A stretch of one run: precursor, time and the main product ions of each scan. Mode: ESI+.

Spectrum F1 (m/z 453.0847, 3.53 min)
175.0400 [217]
187.0407 [105]
203.0704 [1000]
204.0749 [70]
218.0781 [32]
231.0455 [74]
245.0808 [577]
246.0817 [40]
288.0315 [45]
288.0876 [183]
289.0935 [55]
364.0714 [32]
385.3511 [49]
413.9649 [54]
419.1352 [43]
421.4225 [44]
444.0930 [38]
450.1419 [40]
451.1026 [37]
451.1336 [70]
451.2218 [32]
453.0872 [33]

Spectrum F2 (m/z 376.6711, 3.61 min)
221.0626 [62]
230.1197 [127]
253.0916 [73]
261.1328 [83]
272.1278 [81]
273.1145 [95]
275.1408 [54]
292.1479 [118]
306.1300 [54]
307.0655 [68]
308.1148 [62]
317.1466 [56]
332.6542 [60]
333.6706 [70]
341.1598 [66]
343.0310 [66]
354.6567 [446]
355.1460 [64]
356.6521 [56]
367.6631 [95]
374.1976 [214]
376.6696 [1000]

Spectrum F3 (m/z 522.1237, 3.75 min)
231.0476 [66]
274.0101 [32]
274.0712 [1000]
275.0752 [182]
276.0798 [78]
522.1231 [544]

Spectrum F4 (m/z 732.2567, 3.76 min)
387.1893 [181]
395.1865 [199]
407.1898 [221]
409.2042 [207]
413.2051 [355]
431.2076 [181]
435.1931 [254]
437.2041 [301]
439.1797 [323]
453.1838 [192]
455.2018 [406]
457.1905 [286]
473.2242 [279]
481.1794 [315]
499.2015 [341]
517.2180 [341]
561.2032 [319]
619.2299 [181]
663.2276 [1000]
664.2408 [572]
681.2362 [659]
682.2285 [192]

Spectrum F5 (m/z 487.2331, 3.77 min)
135.0746 [167]
145.1040 [236]
161.1308 [155]
173.0885 [206]
181.0977 [155]
201.1041 [146]
219.0986 [227]
235.1445 [305]
265.2019 [163]
267.1387 [176]
274.0911 [185]
275.1804 [180]
299.1822 [163]
303.1398 [172]
372.2017 [150]
405.2072 [219]
409.1957 [202]
423.2151 [240]
433.2167 [197]
451.2155 [305]
469.2221 [549]
487.2369 [1000]

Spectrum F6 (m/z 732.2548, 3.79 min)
201.0974 [154]
358.9371 [176]
401.1841 [172]
409.1989 [203]
413.2032 [194]
437.1917 [159]
438.2008 [167]
439.1779 [176]
455.2035 [167]
457.1907 [264]
458.1954 [216]
471.1981 [238]
481.1968 [260]
499.1989 [440]
554.7531 [154]
555.1655 [203]
603.2195 [291]
663.2388 [511]
666.2448 [159]
681.2475 [1000]
682.2339 [264]
730.4092 [172]

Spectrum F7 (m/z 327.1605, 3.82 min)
84.0166 [106]
119.0865 [75]
140.0681 [64]
145.0686 [64]
153.0546 [72]
183.0809 [100]
201.0452 [97]
215.1439 [75]
239.0708 [289]
241.0532 [192]
255.0788 [119]
267.0599 [94]
271.0951 [472]
281.1343 [83]
283.0197 [92]
285.1135 [106]
294.7488 [100]
297.1154 [244]
297.1645 [119]
312.1337 [83]
320.9176 [106]
327.1620 [1000]

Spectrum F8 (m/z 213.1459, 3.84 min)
125.9869 [161]
143.9737 [84]
159.0402 [99]
166.9274 [84]
167.9502 [68]
170.1891 [115]
213.1478 [1000]

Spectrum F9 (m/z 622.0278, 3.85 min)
137.0955 [56]
145.1000 [66]
199.1198 [103]
209.1304 [68]
227.9903 [65]
269.9384 [54]
313.1462 [56]
335.2090 [103]
336.8475 [63]
348.9086 [54]
413.2455 [53]
421.2392 [57]
423.2180 [82]
439.2483 [89]
457.2591 [107]
539.9912 [59]
547.2754 [59]
561.2847 [85]
562.2751 [74]
587.3008 [74]
607.2738 [74]
622.0291 [1000]

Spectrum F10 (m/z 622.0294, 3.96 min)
176.9005 [40]
185.0782 [42]
235.0040 [43]
240.1359 [43]
243.1049 [42]
245.0685 [45]
248.9381 [40]
273.0627 [42]
290.9286 [42]
354.0959 [288]
355.0953 [92]
387.2026 [47]
405.1954 [43]
413.8773 [43]
433.1042 [42]
434.9710 [42]
441.2273 [50]
528.5433 [53]
540.0116 [187]
543.1328 [55]
569.6855 [55]
622.0291 [1000]

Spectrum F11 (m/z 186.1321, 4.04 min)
84.9609 [92]
114.9707 [63]
119.9782 [92]
127.0702 [96]
135.9478 [52]
145.1023 [85]
163.1169 [1000]
164.0495 [118]
170.9903 [96]
179.9423 [81]
181.1278 [450]
181.9501 [96]

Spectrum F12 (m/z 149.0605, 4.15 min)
105.0341 [78]
122.0183 [63]
132.0013 [78]
137.0431 [111]
149.0598 [1000]

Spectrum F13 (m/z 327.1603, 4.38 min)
107.0438 [53]
107.9651 [57]
129.0739 [67]
161.0214 [55]
171.0827 [59]
201.1227 [55]
207.0778 [73]
217.0584 [57]
226.1035 [76]
239.0453 [55]
239.0683 [223]
246.0845 [52]
255.0672 [63]
259.0916 [88]
269.0754 [52]
271.0998 [92]
285.0836 [61]
285.1110 [185]
295.8972 [59]
297.1143 [86]
325.0839 [67]
327.1616 [1000]

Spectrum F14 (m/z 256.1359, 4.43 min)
133.0518 [116]
144.0824 [101]
174.0318 [61]
176.0750 [98]
177.0558 [79]
184.0517 [61]
200.0775 [101]
201.0942 [79]
202.9251 [61]
203.1003 [64]
205.0478 [131]
211.0604 [67]
217.0539 [140]
224.1070 [137]
226.0777 [168]
227.0804 [67]
229.0513 [412]
230.9385 [116]
237.1927 [70]
239.1431 [122]
243.0826 [131]
256.1363 [1000]

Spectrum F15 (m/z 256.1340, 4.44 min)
146.0307 [179]
166.0695 [162]
175.1081 [162]
184.0797 [162]
185.0675 [265]
185.1302 [196]
200.0706 [188]
202.0860 [205]
205.0486 [572]
208.0646 [316]
209.0702 [436]
213.0904 [231]
217.0297 [205]
217.0922 [299]
221.0002 [248]
224.1022 [222]
225.1066 [171]
226.0569 [350]
226.0844 [1000]
227.0855 [487]
229.0466 [521]
254.2016 [214]

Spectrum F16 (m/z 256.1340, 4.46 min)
84.9614 [161]
105.0356 [232]
106.0361 [179]
113.0589 [205]
161.0621 [259]
163.0811 [214]
176.0303 [232]
177.0599 [170]
180.0821 [277]
189.0530 [152]
196.9203 [188]
205.0559 [402]
213.0491 [214]
217.0546 [277]
226.0831 [339]
227.0675 [232]
229.0505 [1000]
232.9290 [143]
234.9887 [170]
239.1501 [179]
254.1153 [170]
256.1311 [794]

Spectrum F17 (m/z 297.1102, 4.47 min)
81.0709 [23]
91.0905 [26]
141.0198 [19]
149.1322 [26]
159.0464 [23]
179.1338 [34]
179.9947 [20]
200.0844 [28]
231.1061 [30]
237.9238 [15]
238.9089 [28]
245.0825 [20]
248.0009 [31]
251.0764 [21]
254.9935 [17]
255.0641 [35]
255.8729 [15]
268.9515 [23]
270.9264 [28]
272.9881 [17]
295.1469 [17]
297.1094 [1000]

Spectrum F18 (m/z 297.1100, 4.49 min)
105.0345 [17]
119.0844 [24]
149.1354 [15]
166.1396 [24]
177.0052 [14]
195.8920 [21]
236.9070 [12]
239.1021 [15]
272.9088 [21]
277.0963 [17]
295.1842 [24]
297.1108 [1000]

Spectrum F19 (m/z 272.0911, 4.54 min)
170.0620 [56]
181.1229 [48]
204.9517 [40]
211.1302 [40]
212.0695 [48]
214.0526 [56]
216.9408 [63]
226.9611 [46]
229.0815 [137]
235.1361 [48]
256.1364 [106]
257.0675 [177]
263.0011 [35]
272.0902 [1000]

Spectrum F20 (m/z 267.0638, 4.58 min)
115.0343 [69]
150.0566 [76]
175.1097 [58]
191.0756 [72]
210.9220 [43]
243.0177 [101]
247.0808 [94]
251.1918 [105]
263.9663 [62]
267.0649 [1000]

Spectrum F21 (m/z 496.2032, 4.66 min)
167.0306 [82]
209.1362 [77]
221.1313 [93]
231.1183 [63]
259.1461 [57]
261.1641 [153]
273.1662 [72]
275.1824 [60]
279.1770 [87]
281.1868 [68]
287.1824 [60]
288.1316 [62]
303.2160 [88]
304.2074 [100]
389.2566 [183]
407.2564 [393]
408.1836 [67]
433.2372 [82]
437.2561 [58]
451.2022 [120]
451.2464 [157]
496.2031 [1000]

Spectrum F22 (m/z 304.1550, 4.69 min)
106.0682 [86]
107.0037 [103]
115.0680 [86]
129.0656 [114]
167.8984 [114]
175.0829 [79]
181.0915 [162]
182.0895 [79]
197.1165 [207]
205.0608 [86]
238.0890 [79]
238.9471 [107]
243.0984 [79]
259.0620 [69]
259.0950 [1000]
260.0998 [148]
261.1097 [90]
272.0524 [97]
294.0750 [86]
302.0502 [72]
302.1079 [72]
304.1584 [90]

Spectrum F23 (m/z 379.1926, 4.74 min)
81.0690 [43]
95.0129 [57]
133.9915 [45]
159.0100 [1000]
160.0121 [118]
187.0417 [45]
229.0766 [59]
234.9953 [59]
243.1790 [38]
248.8765 [40]
261.0976 [40]
271.1007 [59]
308.0923 [66]
313.1365 [76]
318.8728 [40]
337.1035 [40]
355.8121 [35]
379.1883 [277]

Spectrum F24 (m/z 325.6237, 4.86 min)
113.9739 [466]
127.0233 [521]
173.0434 [384]
179.0873 [438]
197.0584 [548]
206.0618 [466]
211.0594 [562]
215.0587 [781]
232.0889 [397]
233.0634 [384]
236.0478 [438]
241.2296 [438]
253.0928 [370]
259.0971 [726]
267.0331 [507]
271.0999 [959]
281.0785 [384]
282.0970 [699]
285.1127 [1000]
297.1104 [932]
302.1003 [822]
304.0899 [712]

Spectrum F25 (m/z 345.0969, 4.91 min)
112.0449 [152]
125.0255 [110]
153.0244 [110]
163.0781 [186]
181.0200 [110]
193.1200 [129]
211.1323 [110]
255.9158 [148]
259.0518 [124]
284.0717 [133]
299.0215 [133]
300.9430 [152]
301.0612 [148]
312.0606 [119]
313.0694 [829]
316.7117 [186]
328.0927 [176]
329.0566 [114]
330.0620 [295]
337.1054 [162]
343.1192 [1000]
343.2028 [148]

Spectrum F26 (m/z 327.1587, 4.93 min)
81.0680 [69]
85.0988 [90]
120.0827 [104]
139.1139 [90]
185.0555 [204]
199.0778 [73]
201.0979 [135]
213.0557 [114]
213.1274 [80]
229.0490 [97]
239.0654 [336]
255.0631 [166]
256.0656 [93]
258.0499 [90]
271.0685 [111]
271.0989 [183]
285.1072 [190]
291.0726 [69]
295.1366 [73]
297.1121 [197]
303.2923 [83]
327.1594 [1000]

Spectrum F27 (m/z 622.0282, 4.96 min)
167.9585 [51]
195.1110 [69]
206.9737 [51]
219.0247 [53]
224.1087 [56]
243.9411 [62]
245.9364 [87]
246.9158 [53]
248.9882 [60]
287.9583 [71]
289.9484 [100]
331.9542 [56]
355.2259 [62]
358.7215 [94]
371.9637 [51]
380.1439 [60]
391.9844 [65]
393.9823 [58]
539.9811 [60]
546.1702 [71]
580.6636 [58]
622.0263 [1000]

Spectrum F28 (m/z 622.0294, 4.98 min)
155.0649 [63]
185.0620 [58]
227.9276 [95]
241.1553 [66]
248.9110 [68]
250.9306 [66]
287.9460 [58]
289.9440 [104]
290.9302 [121]
332.9921 [58]
347.0059 [63]
349.1386 [58]
354.2722 [56]
362.9883 [63]
460.0616 [102]
486.7863 [66]
503.1919 [95]
511.0379 [73]
539.9941 [143]
619.1559 [68]
620.1991 [87]
622.0311 [1000]

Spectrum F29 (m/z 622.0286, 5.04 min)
147.0038 [68]
172.0541 [59]
191.0036 [66]
195.1120 [61]
208.9738 [77]
217.1227 [75]
219.9916 [79]
289.9447 [70]
292.1419 [57]
294.0871 [84]
353.1888 [70]
375.0381 [72]
383.3898 [79]
391.9734 [61]
393.9607 [88]
406.1790 [86]
433.9160 [122]
539.0275 [59]
540.0075 [68]
558.0075 [61]
579.8854 [77]
622.0311 [1000]

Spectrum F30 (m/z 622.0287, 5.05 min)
95.0483 [65]
195.1078 [68]
269.9368 [65]
273.0559 [63]
277.0295 [70]
288.9196 [93]
321.1667 [70]
323.0938 [108]
328.0538 [68]
348.9823 [63]
362.2312 [70]
370.9657 [70]
384.1438 [65]
398.0881 [63]
415.9643 [65]
454.7257 [78]
455.9807 [78]
489.1445 [83]
540.0025 [70]
574.9550 [93]
585.3533 [75]
622.0274 [1000]

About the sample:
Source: Citrus sinensis
Instrument: maXis 4G
Preparation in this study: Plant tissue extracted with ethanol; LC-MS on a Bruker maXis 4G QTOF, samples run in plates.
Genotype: rootstock: Swingle
Health: Sick
Strain: Valencia
Material: Roots
Hlb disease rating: 4
Study: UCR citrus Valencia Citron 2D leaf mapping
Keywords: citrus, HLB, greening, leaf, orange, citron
